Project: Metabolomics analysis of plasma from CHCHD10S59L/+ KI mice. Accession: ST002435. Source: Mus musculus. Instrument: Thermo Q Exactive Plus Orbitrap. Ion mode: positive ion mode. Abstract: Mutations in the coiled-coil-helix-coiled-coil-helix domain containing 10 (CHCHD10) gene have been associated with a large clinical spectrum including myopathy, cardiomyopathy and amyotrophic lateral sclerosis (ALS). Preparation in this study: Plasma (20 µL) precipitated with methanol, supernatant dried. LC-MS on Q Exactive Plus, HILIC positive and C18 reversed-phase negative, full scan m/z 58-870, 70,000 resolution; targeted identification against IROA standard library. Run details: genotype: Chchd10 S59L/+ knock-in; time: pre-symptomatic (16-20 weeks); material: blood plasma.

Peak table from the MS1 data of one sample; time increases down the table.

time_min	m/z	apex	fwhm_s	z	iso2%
16.39	603.114	1.2e6	6	1	12
16.39	151.116	4.8e5	7	-	-
16.40	184.074	2.4e6	6	-	-
16.40	125.000	2.0e6	3	-	-
16.40	296.067	8.5e5	5	-	-
16.40	178.123	3.5e5	9	-	-
16.41	58.066	6.6e5	3	-	-
16.41	136.112	4.1e5	137	-	-
16.42	280.093	2.5e6	5	1	-
16.42	98.985	8.5e5	3	-	-
16.42	86.097	4.9e5	2	-	-
16.43	158.154	4.9e5	98	-	-
16.43	357.028	4.3e5	5	-	-
16.43	195.123	3.6e5	128	-	-
16.43	257.997	3.7e5	4	-	-
16.44	258.221	8.8e5	4	-	-
16.44	594.119	6.0e5	8	-	-
16.44	98.985	5.7e5	3	-	-
16.44	147.113	7.9e5	12	-	-
16.44	83.061	9.3e5	2	-	-
16.44	114.092	5.9e5	23	-	-
16.45	58.066	4.2e5	2	-	-
16.46	336.088	1.6e6	10	-	-
16.47	70.066	3.4e5	87	-	-
16.47	120.102	3.9e5	33	-	-
16.48	74.097	7.2e5	3	-	-
16.48	112.076	5.6e5	8	-	-
16.51	95.061	7.9e5	6	1	-
16.51	191.103	3.6e5	25	-	-
16.52	74.061	5.3e5	2	-	-
16.52	486.824	4.1e5	65	-	-
16.54	61.041	5.3e5	3	-	-
16.54	102.056	4.9e5	5	-	-
16.55	242.079	8.5e5	4	-	-
16.56	112.076	5.6e5	12	-	-
16.56	205.119	4.2e5	7	-	-
16.57	132.066	4.8e5	1	-	-
16.59	102.056	4.5e5	16	-	-
16.60	61.041	5.4e5	2	-	-
16.63	161.129	6.2e5	8	-	-
16.63	61.041	5.3e5	6	-	-
16.63	86.061	6.2e5	42	-	-
16.72	114.092	5.2e5	5	-	-
16.75	291.013	4.0e5	2	-	-
16.76	112.076	5.4e5	3	1	-
16.79	112.076	5.1e5	1	-	-
16.79	132.066	4.7e5	6	-	-
16.80	61.041	5.2e5	11	-	-
16.80	114.092	5.2e5	3	-	-
16.81	112.076	5.2e5	2	-	-
16.83	132.066	4.5e5	4	-	-
16.84	112.076	5.2e5	1	-	-
16.85	119.090	4.2e5	10	-	-
16.87	112.076	5.4e5	4	-	-
16.88	114.092	5.1e5	8	-	-
16.89	156.150	3.8e5	9	-	-
16.91	132.066	4.4e5	6	-	-
16.91	120.102	3.6e5	7	-	-
16.94	112.076	5.7e5	8	-	-
16.94	223.145	3.4e5	8	-	-
16.95	291.013	6.1e5	1	-	-
16.95	61.041	5.5e5	4	-	-
16.95	129.066	5.0e5	2	1	-
17.00	61.041	5.0e5	3	-	-
17.02	114.092	5.3e5	5	-	-
17.03	86.061	5.7e5	2	-	-
17.04	119.090	3.5e5	2	-	-
17.05	61.041	4.9e5	2	-	-
17.06	182.986	6.5e5	76	-	-
17.06	119.090	3.7e5	2	-	-
17.07	74.061	5.6e5	36	-	-
17.08	112.076	5.1e5	2	-	-
17.08	141.959	3.5e5	72	-	-
17.09	490.819	8.2e5	67	1	-
17.09	86.061	5.9e5	3	-	-
17.09	262.051	5.8e5	7	-	-
17.09	61.041	5.2e5	4	-	-
17.09	114.092	5.6e5	24	1	-
17.11	119.090	3.8e5	3	-	-
17.13	112.076	5.4e5	4	-	-
17.13	237.160	5.0e5	6	1	-
17.13	343.657	3.6e5	6	-	-
17.14	527.851	5.6e5	63	-	-
17.14	132.066	4.2e5	11	-	-
17.15	61.041	5.3e5	2	-	-
17.16	74.061	5.7e5	37	-	-
17.17	112.076	5.2e5	1	-	-
17.19	112.076	5.4e5	5	-	-
17.21	61.041	5.2e5	4	-	-
17.23	504.835	5.2e5	68	-	-
17.29	61.041	5.1e5	8	-	-
17.34	112.076	5.7e5	10	-	-
17.38	61.041	5.0e5	4	-	-
17.39	303.885	4.0e5	2	-	-
17.39	129.066	5.2e5	8	-	-
17.44	61.041	4.8e5	8	-	-
17.46	114.092	4.4e5	3	-	-
17.48	104.108	3.4e5	52	-	-
17.48	184.986	7.4e5	12	-	-
17.48	291.013	6.7e5	2	1	39
17.48	223.989	5.7e5	11	-	-
17.48	71.061	5.0e5	3	-	-
17.48	303.885	4.5e5	2	-	-
17.48	186.957	3.6e5	2	-	-
17.52	320.219	5.4e5	3	1	-
17.52	132.066	4.4e5	21	-	-
17.54	336.229	3.6e5	4	1	-
17.55	361.225	6.9e5	3	2	-
17.55	74.097	6.6e5	78	-	-
17.55	296.259	6.1e5	3	1	-
17.56	132.066	5.0e5	3	-	-
17.57	325.249	1.0e6	3	1	-
17.57	139.988	7.2e5	13	-	-
17.58	188.129	6.5e5	2	1	-
17.58	233.187	3.9e5	2	1	-
17.59	72.082	3.5e5	27	-	-
17.60	170.118	2.3e6	2	1	-
17.61	142.123	3.9e5	3	-	-
17.63	132.066	6.3e5	5	-	-
17.72	120.102	4.4e5	47	1	-
17.72	83.061	5.6e5	17	-	-
17.73	132.066	7.4e5	4	-	-
17.73	102.056	6.5e5	24	-	-
17.73	315.635	4.7e5	4	2	-
17.74	112.076	6.5e5	22	-	-
17.78	72.082	3.4e5	13	-	-
17.78	102.055	7.7e5	2	-	-
17.78	205.155	4.4e5	3	-	-
17.79	228.098	1.9e6	3	-	-
17.79	112.076	6.2e5	2	-	-
17.81	88.040	6.7e5	14	-	-
17.81	74.097	6.0e5	2	1	-
17.81	120.102	4.5e5	5	-	-
17.82	132.066	1.0e6	7	-	-
17.82	242.642	2.5e6	3	2	-
17.82	88.040	7.3e5	1	-	-
17.82	86.061	7.0e5	45	-	-
17.83	61.041	4.6e5	6	-	-
17.83	315.635	4.3e5	4	-	-
17.83	364.173	4.2e5	4	1	-
17.84	102.055	9.2e5	4	-	-
17.84	134.045	7.9e5	42	-	-
17.85	88.040	7.9e5	2	-	-
17.85	119.090	4.9e5	2	-	-
17.85	146.165	3.7e5	3	1	-
17.85	355.012	3.6e5	15	-	-
17.85	84.960	5.3e5	13	-	-
17.86	439.680	1.5e6	4	2	-
17.86	167.013	9.7e5	13	-	-
17.86	125.987	8.6e5	13	-	-
17.86	331.046	5.0e5	11	-	-
17.86	102.055	9.6e5	2	1	-
17.86	209.129	5.1e5	2	1	-
17.87	132.066	1.2e6	2	-	-
17.88	74.097	6.4e5	5	-	-
17.89	88.040	7.5e5	3	-	-
17.89	102.055	9.6e5	1	-	-
17.90	179.129	1.0e6	3	2	-
17.90	84.081	3.9e5	3	-	-
17.90	357.250	1.0e6	3	1	-
17.90	306.167	6.7e5	6	1	-
17.91	61.041	6.5e5	5	-	-
17.92	295.103	1.1e6	21	-	-
17.93	247.093	4.7e5	21	-	-
17.94	355.199	4.5e5	3	1	-
17.94	369.250	3.4e5	3	-	-
17.95	88.040	7.4e5	2	-	-
17.95	187.072	3.4e5	31	-	-
17.95	74.061	5.2e5	16	-	-
17.95	177.087	2.4e6	36	1	3
17.95	102.055	1.1e6	4	-	-
17.96	132.066	1.5e6	5	-	-
17.96	120.102	5.5e5	8	-	-
17.96	74.097	6.3e5	2	-	-
17.97	88.040	7.4e5	2	-	-
17.97	292.652	4.8e5	3	-	-
17.97	304.151	4.0e5	6	-	-
17.98	189.087	1.4e6	32	-	-
17.98	638.102	4.2e5	20	1	-
17.98	216.171	3.4e5	3	-	-
17.99	260.161	5.6e5	4	1	-
17.99	411.649	4.1e5	3	2	-
17.99	236.090	5.6e5	31	-	-
17.99	258.146	3.4e5	5	-	-
18.00	119.090	7.5e5	19	-	-
18.00	61.041	7.4e5	3	-	-
18.00	217.082	1.7e6	40	-	-
18.01	132.066	1.5e6	3	1	-
18.01	263.088	1.0e6	68	-	-
18.01	271.141	9.3e5	3	1	-
18.01	88.040	7.2e5	3	-	-
18.01	74.097	6.3e5	2	-	-
18.01	313.151	3.4e5	4	1	-
18.02	120.102	6.7e5	4	-	-
18.02	102.055	1.4e6	6	-	-
18.02	114.092	6.2e5	34	-	-
18.03	132.066	1.4e6	1	1	-
18.03	191.103	1.2e6	38	-	-
18.03	74.061	5.5e5	1	-	-
18.04	74.097	6.3e5	1	-	-
